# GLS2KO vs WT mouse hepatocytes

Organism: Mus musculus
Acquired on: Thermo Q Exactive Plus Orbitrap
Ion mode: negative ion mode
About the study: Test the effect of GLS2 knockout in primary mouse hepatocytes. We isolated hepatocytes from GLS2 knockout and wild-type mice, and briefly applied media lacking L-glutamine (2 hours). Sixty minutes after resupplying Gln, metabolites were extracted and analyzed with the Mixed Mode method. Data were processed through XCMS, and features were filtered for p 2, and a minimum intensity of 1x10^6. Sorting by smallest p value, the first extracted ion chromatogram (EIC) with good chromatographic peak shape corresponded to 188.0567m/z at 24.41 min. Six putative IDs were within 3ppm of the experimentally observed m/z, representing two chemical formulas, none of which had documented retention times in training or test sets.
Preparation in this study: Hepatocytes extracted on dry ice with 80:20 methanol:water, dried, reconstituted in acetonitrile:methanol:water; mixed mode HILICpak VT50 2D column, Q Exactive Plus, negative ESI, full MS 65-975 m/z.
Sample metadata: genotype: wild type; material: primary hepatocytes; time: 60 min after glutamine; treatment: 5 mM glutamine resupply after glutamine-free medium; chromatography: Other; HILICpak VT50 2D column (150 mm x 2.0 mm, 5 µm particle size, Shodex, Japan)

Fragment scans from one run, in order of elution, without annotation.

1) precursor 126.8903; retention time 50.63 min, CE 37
126.9054 [100]

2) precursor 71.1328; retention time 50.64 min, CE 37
56.2078 [100]

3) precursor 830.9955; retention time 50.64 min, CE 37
84.8678 [80];
245.8597 [85];
261.1740 [100];
732.8927 [88];
736.4632 [86]

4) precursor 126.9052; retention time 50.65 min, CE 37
126.9053 [100]

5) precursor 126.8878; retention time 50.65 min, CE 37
126.9054 [100]

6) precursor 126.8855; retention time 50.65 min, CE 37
126.9054 [100];
127.0518 [1]

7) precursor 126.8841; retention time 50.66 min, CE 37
126.9054 [100]

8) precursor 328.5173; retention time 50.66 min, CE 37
126.9053 [100]

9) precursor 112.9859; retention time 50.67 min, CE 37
68.9959 [100];
72.4252 [3]

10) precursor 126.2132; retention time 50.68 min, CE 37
63.3759 [76];
72.3996 [100];
76.8801 [67]

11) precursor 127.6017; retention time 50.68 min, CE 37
126.9053 [100]

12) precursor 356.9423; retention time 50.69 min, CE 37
126.9053 [100]

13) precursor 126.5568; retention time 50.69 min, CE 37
126.9054 [100];
127.0494 [1]

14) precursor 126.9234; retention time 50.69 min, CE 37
126.9054 [100];
127.0498 [1]

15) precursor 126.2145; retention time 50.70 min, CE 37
67.3270 [12];
72.4272 [26];
126.2165 [100]

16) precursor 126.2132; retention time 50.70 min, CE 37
62.0939 [12];
126.2119 [100]

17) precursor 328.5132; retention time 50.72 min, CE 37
126.9054 [100]

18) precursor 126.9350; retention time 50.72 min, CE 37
126.9054 [100];
127.0487 [1]

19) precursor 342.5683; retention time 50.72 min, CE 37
126.9053 [100]

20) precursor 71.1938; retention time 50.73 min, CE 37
52.6530 [100];
56.1056 [89];
56.5123 [81]

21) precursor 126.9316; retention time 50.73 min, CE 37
126.9055 [100];
127.0485 [1]

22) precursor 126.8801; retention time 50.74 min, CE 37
126.9053 [100]

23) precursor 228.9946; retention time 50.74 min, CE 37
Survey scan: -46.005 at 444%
72.4132 [100];
95.7309 [66];
96.1524 [64];
102.0321 [76];
131.1718 [65];
160.0063 [78]

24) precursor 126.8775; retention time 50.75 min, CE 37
126.9053 [100];
127.0493 [1]

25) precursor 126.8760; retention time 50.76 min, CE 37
126.9054 [100]

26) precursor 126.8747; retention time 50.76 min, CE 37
126.9055 [100];
127.0494 [1]

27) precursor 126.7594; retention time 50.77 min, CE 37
126.9054 [100]

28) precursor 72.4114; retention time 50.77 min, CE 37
53.3157 [72];
54.6447 [68];
72.4115 [100]

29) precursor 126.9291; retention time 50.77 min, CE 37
126.7563 [1];
126.9054 [100];
127.0494 [1]

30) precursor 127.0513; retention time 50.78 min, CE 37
126.9054 [100]

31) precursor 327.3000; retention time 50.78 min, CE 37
70.2540 [3];
72.4107 [13];
77.4046 [3];
93.8377 [3];
119.5406 [3];
126.9054 [100];
127.0200 [3];
134.6241 [3];
150.2904 [4]

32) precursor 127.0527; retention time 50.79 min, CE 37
126.9053 [100];
127.0494 [1]

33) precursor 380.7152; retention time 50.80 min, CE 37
126.9054 [100];
380.7157 [10]

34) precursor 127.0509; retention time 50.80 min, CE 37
126.9053 [100]

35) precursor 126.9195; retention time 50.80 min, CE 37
126.9053 [100];
127.0488 [1]

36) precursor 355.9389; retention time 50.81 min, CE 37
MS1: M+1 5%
126.9054 [100]

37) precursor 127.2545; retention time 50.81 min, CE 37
126.9054 [100]

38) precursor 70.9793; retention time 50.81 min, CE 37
64.9264 [100]

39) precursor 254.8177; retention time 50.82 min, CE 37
126.9055 [100];
254.8182 [12]

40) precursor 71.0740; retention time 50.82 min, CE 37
50.5232 [90];
51.6487 [90];
52.0591 [97];
52.3284 [100];
52.4570 [88];
53.1663 [90];
54.6224 [93];
54.7766 [90];
57.5117 [91];
58.8229 [95];
63.0524 [87];
63.1056 [95];
66.3220 [91];
66.6234 [85]

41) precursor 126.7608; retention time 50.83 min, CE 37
126.9054 [100]

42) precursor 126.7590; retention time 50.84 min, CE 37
126.9053 [100]

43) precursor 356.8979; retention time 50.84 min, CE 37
126.9053 [100]

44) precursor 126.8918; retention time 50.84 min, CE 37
126.9053 [100]

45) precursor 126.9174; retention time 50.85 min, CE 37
126.9054 [100];
127.0499 [1]

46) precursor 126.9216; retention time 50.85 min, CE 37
126.9052 [100];
127.0515 [1]

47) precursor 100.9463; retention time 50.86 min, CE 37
84.9513 [4];
100.9462 [100]

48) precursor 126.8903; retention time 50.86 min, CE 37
126.9053 [100];
127.0482 [1]

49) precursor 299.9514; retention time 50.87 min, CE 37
126.9054 [100];
254.8181 [5]

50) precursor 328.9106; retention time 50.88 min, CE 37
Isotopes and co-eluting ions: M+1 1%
126.9054 [100]

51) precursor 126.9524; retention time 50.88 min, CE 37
126.9053 [100]

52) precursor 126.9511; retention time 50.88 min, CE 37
126.9054 [100]

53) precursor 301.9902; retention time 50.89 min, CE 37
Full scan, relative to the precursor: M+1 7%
100.9463 [4];
102.0564 [3];
126.9052 [100]

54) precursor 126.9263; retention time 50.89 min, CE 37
126.9053 [100];
127.0484 [1]

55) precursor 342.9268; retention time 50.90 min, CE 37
126.9054 [100]

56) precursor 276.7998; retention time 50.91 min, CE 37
126.9054 [100];
276.8001 [89]

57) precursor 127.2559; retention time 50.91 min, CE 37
126.9053 [100];
127.0491 [1]

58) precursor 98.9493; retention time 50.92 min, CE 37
82.9545 [4];
98.9493 [100]

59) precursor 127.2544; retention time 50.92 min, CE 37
126.9054 [100];
127.0488 [1]

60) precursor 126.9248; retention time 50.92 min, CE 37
126.9054 [100];
127.0494 [1]

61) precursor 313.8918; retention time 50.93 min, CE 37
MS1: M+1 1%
70.7181 [3];
126.9055 [100]

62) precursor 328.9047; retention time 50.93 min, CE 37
126.9054 [100]

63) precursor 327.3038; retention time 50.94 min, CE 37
71.0109 [6];
126.9054 [100]

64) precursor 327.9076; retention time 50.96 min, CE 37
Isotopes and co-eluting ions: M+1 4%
126.9054 [100]

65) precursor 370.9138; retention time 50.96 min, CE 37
126.9055 [100]

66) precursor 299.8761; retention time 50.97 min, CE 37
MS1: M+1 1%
98.9494 [6];
126.9055 [100];
254.8184 [5]

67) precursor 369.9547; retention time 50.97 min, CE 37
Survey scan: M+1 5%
126.9054 [100]

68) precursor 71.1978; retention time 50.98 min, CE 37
52.3906 [100];
65.1877 [91]

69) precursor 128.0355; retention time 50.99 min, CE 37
50.4929 [10];
50.5025 [9];
59.0056 [10];
71.5249 [44];
71.6805 [9];
88.2570 [9];
93.7533 [11];
94.6783 [9];
100.7151 [10];
111.9235 [10];
128.0356 [100]

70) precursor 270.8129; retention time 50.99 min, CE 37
126.9054 [100]

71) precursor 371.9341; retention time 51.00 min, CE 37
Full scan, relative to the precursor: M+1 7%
126.9054 [100]

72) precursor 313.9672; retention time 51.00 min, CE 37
98.9493 [10];
126.9055 [100]

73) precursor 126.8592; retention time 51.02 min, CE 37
126.9054 [100]

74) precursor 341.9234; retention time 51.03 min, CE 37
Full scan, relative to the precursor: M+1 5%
126.9053 [100]

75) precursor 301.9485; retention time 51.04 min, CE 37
100.9464 [11];
102.0564 [4];
126.9054 [100]

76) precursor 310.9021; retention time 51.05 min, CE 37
70.6063 [100];
76.5507 [9];
126.7146 [10];
126.9053 [67];
130.4905 [9];
144.9202 [9]

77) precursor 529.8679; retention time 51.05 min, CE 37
74.2170 [12];
126.9053 [100];
128.0678 [12];
526.4099 [13]

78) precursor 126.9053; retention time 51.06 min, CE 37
126.9053 [100]

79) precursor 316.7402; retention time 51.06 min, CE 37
71.6885 [9];
71.7579 [2];
85.4231 [2];
126.9056 [19];
183.5272 [2];
204.4701 [2];
316.7405 [100]

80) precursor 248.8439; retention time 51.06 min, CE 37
98.9493 [100];
126.9055 [5];
248.8445 [20]

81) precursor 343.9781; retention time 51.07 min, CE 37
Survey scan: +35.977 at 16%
59.1072 [8];
63.8030 [5];
71.4646 [5];
72.4197 [11];
77.9322 [6];
98.9494 [86];
126.9053 [100]

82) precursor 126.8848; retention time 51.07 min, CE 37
126.9054 [100]

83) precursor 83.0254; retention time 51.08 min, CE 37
67.1234 [7];
83.0253 [100]

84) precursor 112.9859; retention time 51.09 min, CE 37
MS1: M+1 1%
68.9959 [100]

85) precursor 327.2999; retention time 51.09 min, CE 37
51.0724 [8];
71.0493 [39];
71.0534 [21];
126.9053 [100];
146.1262 [9]

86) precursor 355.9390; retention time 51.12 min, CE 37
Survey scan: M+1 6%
126.9054 [100]

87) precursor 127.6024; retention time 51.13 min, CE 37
71.8807 [100];
97.3827 [66];
99.5159 [62];
120.2267 [54]

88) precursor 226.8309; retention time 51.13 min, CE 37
72.4287 [5];
84.2225 [2];
99.9261 [69];
101.7134 [2];
116.2244 [2];
120.4348 [3];
141.0780 [2];
226.8312 [100]

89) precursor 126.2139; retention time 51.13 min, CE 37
52.3806 [95];
62.4647 [88];
91.3593 [100]

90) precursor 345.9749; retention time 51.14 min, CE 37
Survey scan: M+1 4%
57.9047 [12];
69.6757 [12];
72.6172 [19];
80.6598 [12];
89.5347 [12];
93.8975 [13];
97.4997 [12];
100.9462 [100];
112.6601 [14]

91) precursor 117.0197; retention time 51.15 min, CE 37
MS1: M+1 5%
57.7238 [8];
68.7010 [11];
71.7339 [19];
73.0297 [100];
76.4873 [9];
94.5034 [10];
98.7134 [9]
